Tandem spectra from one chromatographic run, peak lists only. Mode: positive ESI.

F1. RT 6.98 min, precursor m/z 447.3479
(447.349,26) (429.961,14) (368.291,14) (354.274,36) (340.259,44)
(283.202,12) (227.176,33) (199.180,31) (177.111,13) (156.101,100)
(142.086,31) (133.085,36) (129.102,23) (128.106,64) (124.080,17)
(114.091,19) (102.066,35) (100.111,96)

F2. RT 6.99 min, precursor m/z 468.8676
(418.327,12) (417.825,32) (368.291,20) (361.283,15) (354.275,66)
(340.259,54) (326.244,12) (297.733,18) (290.725,22) (241.191,14)
(239.186,16) (227.175,24) (213.160,12) (156.101,49) (142.085,30)
(128.106,21) (112.086,23) (100.111,100)

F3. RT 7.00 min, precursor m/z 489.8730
(489.876,10) (388.308,11) (354.275,37) (341.261,15) (340.259,56)
(327.247,9) (326.243,45) (269.187,10) (259.147,12) (227.176,19)
(213.159,24) (185.164,18) (156.101,39) (142.085,100) (129.103,12)
(128.106,16) (114.090,37) (100.111,99)

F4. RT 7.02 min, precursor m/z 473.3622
(418.327,20) (417.825,40) (368.291,22) (361.283,12) (354.777,15)
(354.275,77) (340.259,57) (297.733,13) (290.725,25) (241.191,12)
(239.186,22) (227.175,23) (156.101,50) (142.086,28) (128.106,20)
(114.090,11) (112.086,23) (100.111,100)

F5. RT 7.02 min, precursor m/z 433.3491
(433.352,18) (385.328,12) (382.307,5) (368.290,7) (355.278,10)
(354.275,50) (320.268,9) (283.202,11) (258.229,8) (241.192,7)
(227.175,16) (224.164,5) (199.180,19) (157.105,5) (156.101,62)
(128.106,44) (101.114,6) (100.111,100)

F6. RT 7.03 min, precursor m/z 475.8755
(418.326,14) (417.825,32) (368.290,19) (355.278,12) (354.777,13)
(354.275,73) (340.259,54) (290.725,22) (241.191,12) (239.186,21)
(227.175,22) (213.160,10) (156.101,44) (142.086,33) (128.106,19)
(114.090,13) (112.086,19) (100.111,100)

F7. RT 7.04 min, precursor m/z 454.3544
(454.357,20) (443.815,5) (436.951,4) (382.306,4) (368.290,6)
(355.278,6) (354.276,28) (341.272,5) (283.201,7) (227.175,14)
(199.181,9) (156.101,49) (133.086,4) (129.103,5) (128.106,27)
(102.067,4) (101.114,5) (100.111,100)

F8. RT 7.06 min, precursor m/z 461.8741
(418.327,24) (417.826,43) (368.291,16) (354.776,25) (354.275,98)
(340.259,64) (297.733,19) (290.725,32) (227.175,82) (216.206,26)
(213.160,52) (156.101,63) (142.086,68) (133.085,21) (128.106,33)
(114.090,36) (102.066,19) (100.111,100)

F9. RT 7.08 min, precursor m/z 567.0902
(340.258,11) (265.164,13) (243.151,17) (232.130,8) (221.139,30)
(199.126,27) (188.104,10) (177.112,70) (168.107,24) (166.090,12)
(155.098,31) (146.093,46) (146.026,8) (144.077,9) (133.085,100)
(124.080,51) (117.090,8) (102.066,42)

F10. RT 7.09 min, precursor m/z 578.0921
(575.448,12) (574.948,20) (455.322,31) (342.237,21) (324.228,30)
(310.212,21) (243.152,14) (221.139,31) (199.125,21) (177.112,55)
(168.106,19) (155.099,26) (146.093,26) (146.027,12) (133.085,100)
(124.079,45) (102.066,40) (100.110,14)

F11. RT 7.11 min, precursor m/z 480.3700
(424.833,20) (382.306,14) (368.290,22) (361.282,17) (354.275,28)
(340.259,34) (304.741,15) (297.733,14) (283.201,13) (241.191,11)
(239.186,11) (227.175,12) (225.170,14) (224.164,14) (156.101,53)
(128.106,25) (112.086,18) (100.111,100)

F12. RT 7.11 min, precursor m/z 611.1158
(309.190,9) (265.165,14) (243.151,16) (221.138,36) (210.116,7)
(199.125,27) (190.120,6) (188.103,7) (177.112,65) (168.106,18)
(155.098,38) (146.093,34) (144.076,8) (134.089,7) (133.085,100)
(124.080,43) (117.090,7) (102.066,37)

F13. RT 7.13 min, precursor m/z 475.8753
(424.833,20) (382.306,11) (368.290,19) (361.283,19) (354.275,47)
(340.259,45) (304.741,9) (297.733,17) (283.201,11) (241.191,13)
(239.186,15) (227.175,14) (224.164,13) (156.101,50) (142.086,16)
(128.106,23) (112.086,18) (100.111,100)

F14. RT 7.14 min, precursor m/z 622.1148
(354.274,8) (309.189,7) (265.164,17) (243.151,19) (221.138,30)
(199.125,27) (190.120,9) (188.103,9) (177.112,63) (168.106,18)
(166.090,8) (155.098,33) (146.093,28) (144.076,8) (133.085,100)
(124.080,44) (117.090,7) (102.066,36)

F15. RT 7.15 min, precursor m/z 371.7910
(371.794,100) (364.284,6) (363.782,27) (363.281,64) (354.776,5)
(354.275,11) (312.290,17) (294.279,7) (285.192,6) (275.208,25)
(258.181,7) (257.197,7) (250.184,7) (212.175,7) (195.149,10)
(147.112,13) (130.085,10) (129.102,29)

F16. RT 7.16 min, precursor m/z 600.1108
(440.331,8) (439.327,31) (387.275,1) (328.250,2) (327.247,18)
(326.244,100) (213.159,3) (133.085,2)

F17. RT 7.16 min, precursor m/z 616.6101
(613.469,11) (372.295,12) (371.794,25) (320.127,16) (265.164,18)
(221.138,38) (199.125,27) (190.120,12) (188.103,21) (177.112,77)
(168.106,45) (166.091,20) (155.099,27) (146.093,45) (144.076,12)
(133.085,100) (124.080,43) (102.066,42)

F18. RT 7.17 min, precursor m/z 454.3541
(454.356,32) (437.286,17) (436.949,28) (427.338,11) (382.306,9)
(368.287,8) (355.278,12) (354.275,67) (341.272,10) (283.203,10)
(241.192,9) (227.174,23) (199.180,20) (156.101,81) (129.102,15)
(128.106,53) (101.114,9) (100.111,100)

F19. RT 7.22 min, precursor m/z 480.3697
(425.335,15) (424.833,31) (368.290,25) (361.785,15) (361.283,38)
(354.275,50) (340.259,22) (297.733,25) (241.191,17) (239.186,23)
(234.183,11) (227.175,12) (224.164,12) (156.101,48) (142.086,15)
(128.106,20) (112.086,20) (100.111,100)

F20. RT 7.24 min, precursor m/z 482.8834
(425.335,12) (424.833,25) (368.290,23) (361.784,13) (361.283,33)
(354.275,44) (340.259,22) (297.733,23) (241.191,15) (239.186,19)
(234.183,10) (227.175,12) (224.165,10) (156.101,46) (142.085,18)
(128.106,19) (112.086,17) (100.111,100)

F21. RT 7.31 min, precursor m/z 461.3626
(461.365,16) (427.339,5) (382.308,6) (369.294,8) (368.291,33)
(341.274,5) (300.240,4) (283.202,8) (255.207,3) (241.192,13)
(224.164,3) (213.196,11) (157.105,4) (156.101,42) (129.104,3)
(128.106,23) (101.114,7) (100.111,100)

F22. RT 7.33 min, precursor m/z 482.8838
(481.375,9) (432.343,11) (431.841,26) (382.306,13) (368.792,10)
(368.291,44) (354.275,52) (304.741,26) (283.202,12) (241.191,19)
(239.186,20) (227.175,12) (224.164,14) (199.180,9) (156.101,47)
(128.106,20) (112.086,18) (100.111,100)

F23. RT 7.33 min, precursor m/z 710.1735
(442.850,18) (326.245,35) (309.192,14) (265.164,14) (243.153,14)
(232.129,13) (221.138,49) (199.125,33) (188.103,24) (177.112,75)
(168.106,22) (166.090,18) (155.098,33) (146.093,23) (144.076,20)
(133.085,100) (124.079,52) (102.067,32)

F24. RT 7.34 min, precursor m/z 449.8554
(449.856,36) (435.309,19) (434.971,25) (354.274,16) (340.258,24)
(330.904,17) (326.240,16) (310.108,21) (307.129,17) (299.732,28)
(275.210,14) (265.087,14) (156.101,96) (142.085,22) (129.102,48)
(128.106,94) (102.067,19) (100.111,100)

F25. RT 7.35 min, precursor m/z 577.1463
(340.260,27) (328.223,13) (265.164,12) (254.144,7) (243.151,14)
(221.139,32) (210.116,7) (199.125,26) (188.103,16) (177.112,53)
(168.106,20) (166.089,14) (155.098,38) (146.093,32) (144.076,11)
(133.085,100) (124.080,49) (102.066,49)

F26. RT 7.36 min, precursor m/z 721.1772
(580.440,18) (552.411,28) (468.362,25) (467.359,88) (439.328,32)
(355.277,20) (354.274,84) (341.263,31) (340.260,100) (326.243,57)
(221.138,19) (177.112,45) (155.099,18) (146.093,24) (133.085,70)
(124.080,33) (102.067,28) (100.111,18)

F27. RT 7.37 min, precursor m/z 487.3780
(481.375,10) (432.342,17) (431.840,34) (382.306,14) (368.792,16)
(368.291,62) (354.275,47) (305.243,10) (304.741,25) (283.202,11)
(241.191,20) (239.186,25) (227.175,10) (224.164,14) (156.101,49)
(128.106,18) (112.086,18) (100.111,100)

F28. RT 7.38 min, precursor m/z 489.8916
(481.375,9) (432.342,13) (431.841,28) (382.306,12) (368.793,13)
(368.291,56) (354.275,41) (305.243,9) (304.741,24) (283.202,12)
(241.191,18) (239.187,21) (227.175,10) (224.164,13) (156.101,47)
(128.106,20) (112.086,16) (100.111,100)

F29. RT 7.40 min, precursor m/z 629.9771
(309.190,8) (265.165,15) (243.152,16) (221.139,33) (210.116,9)
(199.125,21) (190.120,11) (188.103,9) (177.112,68) (168.107,20)
(166.090,14) (155.099,34) (146.093,37) (144.076,13) (133.085,100)
(124.080,54) (117.090,11) (102.066,44)

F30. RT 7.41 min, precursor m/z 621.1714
(265.165,16) (243.151,14) (221.138,29) (212.132,8) (210.117,9)
(199.125,26) (190.120,13) (188.103,12) (177.112,65) (168.107,22)
(166.090,19) (155.098,34) (146.093,34) (144.076,16) (133.085,100)
(124.080,52) (117.090,12) (102.066,51)

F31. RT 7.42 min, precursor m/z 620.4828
(384.802,8) (265.164,9) (232.129,11) (221.138,21) (210.116,9)
(199.125,13) (188.103,17) (177.113,65) (168.107,19) (166.090,19)
(155.098,25) (146.093,32) (144.076,17) (133.085,100) (131.069,9)
(124.080,48) (117.090,11) (102.066,49)

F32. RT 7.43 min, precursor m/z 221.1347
(204.087,7) (193.097,8) (192.091,33) (191.118,7) (191.085,100)
(190.079,18) (189.070,18) (179.057,6) (165.067,6) (134.954,25)
(130.063,9) (129.100,12) (119.048,10) (115.053,16) (114.091,9)
(107.049,9) (103.051,7) (100.948,7)

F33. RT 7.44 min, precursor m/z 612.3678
(454.347,7) (453.343,29) (384.801,2) (342.266,2) (341.263,20)
(340.260,100) (326.244,2) (221.138,3) (213.160,2) (199.126,2)
(177.112,5) (168.107,2) (155.099,3) (146.093,3) (133.085,8)
(124.080,4) (102.066,4) (100.111,7)

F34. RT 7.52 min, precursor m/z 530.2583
(481.375,22) (474.367,26) (467.358,21) (410.817,18) (368.291,33)
(354.275,81) (340.259,82) (326.244,26) (221.138,27) (199.125,19)
(177.112,53) (156.101,19) (155.098,36) (146.093,39) (133.085,100)
(124.080,63) (102.066,52) (100.111,54)

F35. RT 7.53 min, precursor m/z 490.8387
(439.350,17) (438.848,32) (382.306,15) (375.800,17) (375.299,37)
(369.294,10) (368.290,51) (312.250,10) (311.749,29) (283.202,11)
(248.199,14) (241.191,13) (239.187,24) (224.164,14) (156.101,42)
(128.106,15) (112.086,17) (100.111,100)

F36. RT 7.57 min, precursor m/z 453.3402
(453.343,27) (341.262,11) (340.259,50) (241.191,4) (227.175,8)
(213.160,14) (211.152,6) (210.149,45) (199.180,5) (197.137,2)
(196.133,17) (185.165,12) (181.109,3) (142.085,4) (129.102,3)
(114.091,4) (101.114,7) (100.111,100)

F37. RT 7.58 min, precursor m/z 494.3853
(439.350,10) (438.848,21) (382.306,12) (375.800,12) (375.299,26)
(369.294,8) (368.290,37) (354.275,21) (311.749,19) (283.202,10)
(248.199,9) (241.191,11) (239.186,17) (224.164,11) (156.101,40)
(128.106,18) (112.086,12) (100.111,100)

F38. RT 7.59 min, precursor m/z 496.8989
(439.350,9) (438.848,17) (382.305,11) (375.800,10) (375.298,20)
(369.293,8) (368.290,34) (354.275,25) (311.749,17) (283.202,9)
(248.199,8) (241.191,12) (239.186,15) (224.165,11) (156.101,42)
(128.106,19) (112.086,11) (100.111,100)

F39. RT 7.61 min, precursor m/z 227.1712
(224.126,27) (203.084,23) (181.097,41) (163.944,26) (153.023,26)
(134.955,32) (133.947,21) (130.064,27) (130.046,21) (129.101,100)
(117.935,29) (114.091,32) (113.960,24) (109.101,36) (100.111,90)
(97.966,25) (96.959,33) (95.084,36)

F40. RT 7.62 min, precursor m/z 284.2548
(235.111,9) (221.092,16) (220.088,70) (213.159,14) (210.149,7)
(205.101,11) (203.086,11) (193.097,5) (192.093,28) (191.084,7)
(185.165,16) (157.137,7) (150.129,17) (129.101,6) (122.095,11)
(114.090,14) (105.069,37) (100.111,100)

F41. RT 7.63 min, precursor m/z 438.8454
(365.111,13) (364.099,8) (354.273,7) (275.206,9) (248.198,12)
(228.928,6) (224.164,15) (196.131,6) (156.101,11) (130.086,8)
(129.102,20) (128.106,17) (124.081,6) (114.090,6) (110.060,7)
(101.109,7) (100.111,100) (95.083,7)

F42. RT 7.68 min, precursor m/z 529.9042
(481.374,22) (474.368,25) (467.359,21) (410.818,30) (368.291,20)
(354.276,80) (340.260,72) (326.243,24) (239.186,22) (227.175,25)
(177.112,32) (156.102,28) (146.093,23) (142.086,46) (133.085,57)
(124.080,43) (102.066,51) (100.111,100)

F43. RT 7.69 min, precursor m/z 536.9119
(495.390,15) (481.374,33) (368.290,33) (355.278,18) (354.275,69)
(340.259,47) (241.191,17) (227.175,17) (224.164,11) (177.112,15)
(156.101,29) (155.098,10) (146.093,16) (133.086,32) (128.106,12)
(124.079,19) (102.066,23) (100.111,100)

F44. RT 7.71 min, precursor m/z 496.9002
(495.391,11) (382.292,15) (368.291,33) (354.276,24) (283.202,11)
(255.206,11) (241.191,23) (239.186,23) (224.164,13) (177.111,18)
(156.101,53) (146.094,16) (133.085,39) (128.106,39) (124.080,21)
(112.085,17) (102.066,27) (100.111,100)

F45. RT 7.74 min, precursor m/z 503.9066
(503.909,13) (502.366,6) (501.364,19) (383.818,7) (382.306,5)
(369.293,9) (368.290,56) (283.202,8) (244.227,5) (241.191,15)
(224.164,4) (213.196,10) (156.101,28) (147.112,7) (133.086,4)
(128.106,15) (101.114,6) (100.111,100)

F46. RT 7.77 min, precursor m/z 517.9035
(457.346,21) (456.343,89) (374.235,35) (356.224,17) (354.275,25)
(294.148,20) (282.242,53) (190.053,48) (156.102,25) (147.112,100)
(146.093,15) (133.085,41) (130.085,27) (129.102,56) (124.080,24)
(102.066,27) (100.111,51) (98.059,35)

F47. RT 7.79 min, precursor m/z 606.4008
(485.316,18) (359.217,12) (358.216,57) (245.132,18) (221.138,9)
(217.137,26) (210.148,9) (177.112,34) (168.107,12) (166.090,11)
(155.098,18) (146.093,27) (144.076,18) (133.085,100) (124.080,65)
(118.068,28) (102.066,81) (100.111,14)

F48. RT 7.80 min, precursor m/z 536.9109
(495.390,19) (481.375,37) (418.326,14) (417.825,23) (368.291,31)
(354.275,64) (340.259,60) (241.191,14) (239.186,21) (177.112,17)
(156.101,41) (146.093,15) (142.086,25) (133.085,41) (124.080,27)
(112.086,14) (102.066,33) (100.111,100)

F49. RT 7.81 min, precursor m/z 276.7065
(235.113,9) (231.081,7) (220.088,100) (219.082,7) (205.100,10)
(204.093,18) (203.085,32) (202.078,18) (192.093,98) (191.086,68)
(190.077,7) (178.077,4) (142.040,5) (129.102,4) (128.061,4)
(115.053,11) (105.032,5) (95.084,7)

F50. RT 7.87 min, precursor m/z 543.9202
(495.391,17) (368.291,45) (355.279,15) (354.275,69) (340.260,14)
(241.191,16) (239.187,14) (224.165,24) (177.112,40) (168.106,13)
(156.102,34) (155.099,22) (146.093,29) (133.085,76) (128.106,15)
(124.080,51) (102.066,62) (100.111,100)

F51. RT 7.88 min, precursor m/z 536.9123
(481.375,43) (417.826,33) (368.290,23) (355.279,19) (354.275,89)
(340.258,48) (241.190,19) (227.176,28) (199.126,18) (177.112,33)
(156.101,40) (155.098,27) (146.093,31) (142.086,32) (133.086,100)
(124.080,47) (102.066,63) (100.111,85)

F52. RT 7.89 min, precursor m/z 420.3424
(411.842,18) (411.340,31) (410.334,15) (334.256,10) (333.753,26)
(333.252,77) (327.248,11) (326.244,49) (288.170,10) (277.211,31)
(276.710,100) (220.168,67) (213.160,11) (196.134,22) (175.086,26)
(156.101,11) (142.086,11) (100.111,14)

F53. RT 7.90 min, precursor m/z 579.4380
(481.375,18) (467.359,47) (453.343,19) (354.276,40) (341.262,24)
(340.259,100) (326.244,53) (227.176,15) (213.159,22) (177.112,27)
(156.101,22) (155.099,16) (146.093,21) (142.085,45) (133.085,53)
(124.080,42) (102.066,40) (100.111,68)

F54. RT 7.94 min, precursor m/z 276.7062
(258.180,5) (251.107,4) (236.083,15) (235.111,18) (221.092,7)
(220.088,100) (219.082,4) (213.160,19) (205.101,23) (203.086,18)
(202.078,4) (196.132,8) (192.093,50) (191.085,10) (185.165,26)
(182.118,4) (150.129,52) (114.090,24)

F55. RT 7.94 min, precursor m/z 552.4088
(552.412,21) (439.326,24) (368.290,19) (327.246,13) (326.243,66)
(241.190,16) (224.165,13) (213.159,20) (196.133,62) (177.112,22)
(156.102,13) (146.093,18) (142.086,19) (133.085,64) (128.106,17)
(124.080,40) (102.066,57) (100.111,100)

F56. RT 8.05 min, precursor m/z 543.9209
(424.831,17) (368.291,21) (355.278,13) (354.276,47) (340.259,15)
(221.139,16) (199.125,14) (177.112,52) (168.107,15) (156.102,24)
(155.098,29) (146.093,44) (144.076,17) (142.085,14) (133.085,100)
(124.080,63) (102.066,63) (100.111,57)

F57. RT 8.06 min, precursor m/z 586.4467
(481.374,17) (467.359,39) (354.275,43) (341.263,17) (340.259,100)
(326.244,21) (227.176,13) (224.165,10) (213.160,14) (177.112,17)
(156.101,19) (155.098,11) (146.093,14) (142.086,23) (133.085,34)
(124.080,23) (102.066,22) (100.111,63)

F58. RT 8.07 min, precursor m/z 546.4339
(368.291,14) (354.274,31) (241.192,14) (227.175,9) (224.165,15)
(177.112,17) (166.090,8) (156.102,34) (155.099,12) (146.093,15)
(144.076,9) (142.085,12) (133.085,56) (128.106,34) (124.080,45)
(114.091,9) (102.066,53) (100.111,100)

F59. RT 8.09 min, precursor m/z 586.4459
(481.373,20) (467.359,42) (354.275,51) (341.263,18) (340.259,100)
(326.244,20) (227.176,12) (213.160,14) (177.112,24) (156.101,19)
(155.099,15) (146.093,24) (144.077,11) (142.086,22) (133.085,60)
(124.080,34) (102.066,34) (100.111,64)

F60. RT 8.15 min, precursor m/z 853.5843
(680.516,8) (679.510,18) (567.432,13) (566.427,34) (454.347,20)
(453.344,67) (439.329,18) (341.262,22) (340.259,93) (327.247,22)
(326.244,100) (227.176,14) (213.160,14) (210.149,20) (196.133,19)
(133.085,18) (102.066,7) (100.111,17)

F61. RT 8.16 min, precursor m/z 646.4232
(221.139,9) (190.119,7) (188.103,10) (177.113,37) (168.106,10)
(166.090,16) (155.099,14) (146.093,33) (144.077,15) (134.089,5)
(133.085,100) (131.070,7) (124.080,61) (117.091,14) (115.075,6)
(113.059,6) (102.066,65) (99.079,6)

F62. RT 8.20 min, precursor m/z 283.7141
(235.111,12) (231.082,4) (227.175,4) (222.093,4) (221.092,18)
(220.088,100) (213.161,6) (210.148,4) (205.101,16) (204.093,4)
(203.085,17) (192.094,36) (191.085,5) (185.166,6) (157.137,4)
(150.129,11) (114.090,9) (100.111,42)

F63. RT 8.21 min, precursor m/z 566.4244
(566.427,22) (453.347,13) (340.259,14) (326.244,48) (213.160,15)
(210.149,54) (196.133,11) (177.113,34) (166.090,10) (156.101,26)
(155.099,15) (146.092,23) (144.076,11) (133.085,100) (128.106,22)
(124.080,65) (102.066,81) (100.111,41)

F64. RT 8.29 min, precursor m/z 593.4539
(481.374,45) (467.359,27) (368.290,22) (355.278,19) (354.275,99)
(341.263,18) (340.259,85) (227.175,18) (221.138,18) (177.112,47)
(156.101,40) (155.098,19) (146.093,40) (142.086,21) (133.085,93)
(124.080,60) (102.066,60) (100.111,100)

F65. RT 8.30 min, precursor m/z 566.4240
(326.245,6) (210.148,5) (177.112,36) (168.107,10) (166.090,9)
(156.101,8) (155.098,18) (146.093,29) (144.077,17) (133.085,100)
(131.070,6) (128.106,9) (124.080,69) (117.090,7) (111.072,10)
(102.066,87) (100.111,18) (99.079,7)

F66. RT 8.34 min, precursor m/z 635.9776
(221.138,8) (188.103,11) (177.112,34) (168.107,8) (166.090,14)
(156.101,6) (155.099,14) (146.093,27) (144.076,18) (142.086,11)
(134.088,6) (133.085,100) (131.069,6) (124.080,53) (117.090,14)
(114.090,7) (102.066,71) (100.111,11)

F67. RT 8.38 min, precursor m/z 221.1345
(203.086,14) (192.091,56) (191.085,100) (189.070,26) (165.070,22)
(145.068,13) (144.081,11) (140.042,11) (134.954,46) (133.101,16)
(120.940,13) (118.924,15) (118.067,15) (115.053,24) (114.057,11)
(105.068,18) (103.006,15) (95.059,12)

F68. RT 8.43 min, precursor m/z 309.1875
(254.248,51) (241.203,11) (195.151,13) (184.096,11) (172.914,11)
(171.152,16) (170.928,11) (136.974,53) (130.933,10) (129.101,10)
(121.099,16) (109.100,11) (105.069,11) (105.033,11) (103.004,10)
(100.110,100) (99.079,15) (97.989,11)

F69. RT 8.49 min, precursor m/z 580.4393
(580.447,9) (340.259,26) (221.138,9) (210.149,19) (177.112,39)
(168.107,12) (166.090,12) (156.101,10) (155.098,17) (146.093,30)
(144.077,12) (133.086,100) (131.069,9) (128.106,14) (124.080,63)
(117.090,12) (102.066,78) (100.111,33)

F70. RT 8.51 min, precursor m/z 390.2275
(333.253,4) (327.247,14) (326.244,100) (277.211,8) (276.710,28)
(255.171,3) (235.181,22) (227.176,5) (220.168,74) (213.160,30)
(197.136,6) (196.133,43) (185.165,25) (164.128,4) (150.129,33)
(142.086,22) (114.090,35) (100.111,4)

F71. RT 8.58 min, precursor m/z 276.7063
(263.109,4) (235.112,16) (231.082,3) (220.088,100) (205.101,18)
(204.093,4) (203.085,16) (202.078,2) (197.128,4) (193.098,2)
(192.093,33) (191.085,8) (190.078,2) (155.062,2) (143.049,2)
(142.040,4) (129.101,3) (105.032,2)

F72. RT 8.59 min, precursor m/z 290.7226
(281.761,2) (211.144,5) (205.096,2) (192.120,5) (191.118,60)
(173.109,4) (168.101,15) (157.138,2) (154.945,3) (152.946,2)
(129.104,2) (122.095,20) (106.072,9) (105.068,100) (103.052,3)
(101.113,2) (100.111,16) (99.079,13)

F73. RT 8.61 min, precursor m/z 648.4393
(354.275,13) (340.260,16) (221.138,9) (188.104,10) (177.112,39)
(168.107,8) (166.090,15) (156.101,23) (155.099,14) (146.093,30)
(144.076,20) (142.086,10) (133.085,100) (128.106,14) (124.080,55)
(117.090,14) (102.066,73) (100.111,38)

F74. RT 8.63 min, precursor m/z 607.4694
(495.391,19) (368.291,30) (355.278,14) (354.275,61) (221.139,20)
(199.125,14) (177.112,45) (168.107,18) (166.090,17) (156.101,23)
(155.099,22) (146.093,37) (144.076,14) (133.085,100) (124.080,51)
(117.090,14) (102.066,58) (100.111,55)

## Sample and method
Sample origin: Photorhabdus or Xenorhabdus
Instrument: impact
Study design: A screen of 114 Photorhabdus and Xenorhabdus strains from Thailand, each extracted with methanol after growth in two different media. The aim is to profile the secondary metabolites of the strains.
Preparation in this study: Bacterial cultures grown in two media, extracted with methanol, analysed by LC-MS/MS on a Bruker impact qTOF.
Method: Bruker impact qTOF LC-MS/MS
Extract: methanol
Material: bacterial culture extract
Project: PhotoXeno Thai screen
